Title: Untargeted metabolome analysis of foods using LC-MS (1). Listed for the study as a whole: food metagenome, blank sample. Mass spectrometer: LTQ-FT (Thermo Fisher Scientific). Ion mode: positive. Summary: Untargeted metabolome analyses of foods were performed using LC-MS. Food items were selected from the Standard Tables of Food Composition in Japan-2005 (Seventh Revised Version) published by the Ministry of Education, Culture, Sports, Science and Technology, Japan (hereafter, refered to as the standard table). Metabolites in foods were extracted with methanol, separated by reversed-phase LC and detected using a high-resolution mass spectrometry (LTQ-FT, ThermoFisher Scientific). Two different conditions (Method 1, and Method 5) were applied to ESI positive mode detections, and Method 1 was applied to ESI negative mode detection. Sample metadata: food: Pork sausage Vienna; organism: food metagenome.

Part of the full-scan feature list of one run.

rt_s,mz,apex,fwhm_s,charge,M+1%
5035,227.070,3.4e4,16,-,-
5035,1110.520,2.6e4,16,-,-
5035,736.361,1.6e4,16,-,-
5035,833.436,1.6e4,20,-,-
5035,448.538,1.5e4,18,-,-
5036,656.370,6.3e4,24,1,43
5036,625.292,2.9e4,30,-,-
5036,723.333,1.9e4,24,-,-
5036,520.963,1.7e4,18,-,-
5038,316.182,7.3e4,15,-,-
5038,752.341,6.1e4,25,1,46
5038,312.150,3.8e4,30,-,-
5038,627.306,3.1e4,21,1,54
5038,690.492,3.1e4,19,-,-
5038,613.768,2.9e4,7,-,-
5038,599.311,2.9e4,13,-,-
5038,630.350,2.4e4,21,-,-
5038,626.294,2.2e4,21,1,52
5038,413.243,1.5e4,14,-,-
5040,730.358,4.6e4,25,1,48
5040,441.188,2.3e4,15,-,-
5040,394.572,2.0e4,21,-,-
5040,424.923,1.9e4,19,-,-
5040,789.130,1.9e4,16,-,-
5040,960.479,1.6e4,23,-,-
5040,539.604,1.5e4,12,-,-
5042,613.776,3.9e4,18,-,-
5042,557.265,3.9e4,16,-,-
5042,415.259,2.8e4,11,-,-
5042,436.232,1.9e4,10,-,-
5043,345.217,4.4e4,19,-,-
5043,722.330,3.4e4,33,-,-
5043,336.157,2.9e4,14,-,-
5043,359.233,2.2e4,17,-,-
5043,195.101,1.4e4,10,-,-
5045,732.375,5.6e4,15,1,49
5045,724.346,4.0e4,15,1,47
5045,754.347,3.8e4,15,-,-
5045,315.169,2.1e4,7,-,-
5045,859.388,1.9e4,10,-,-
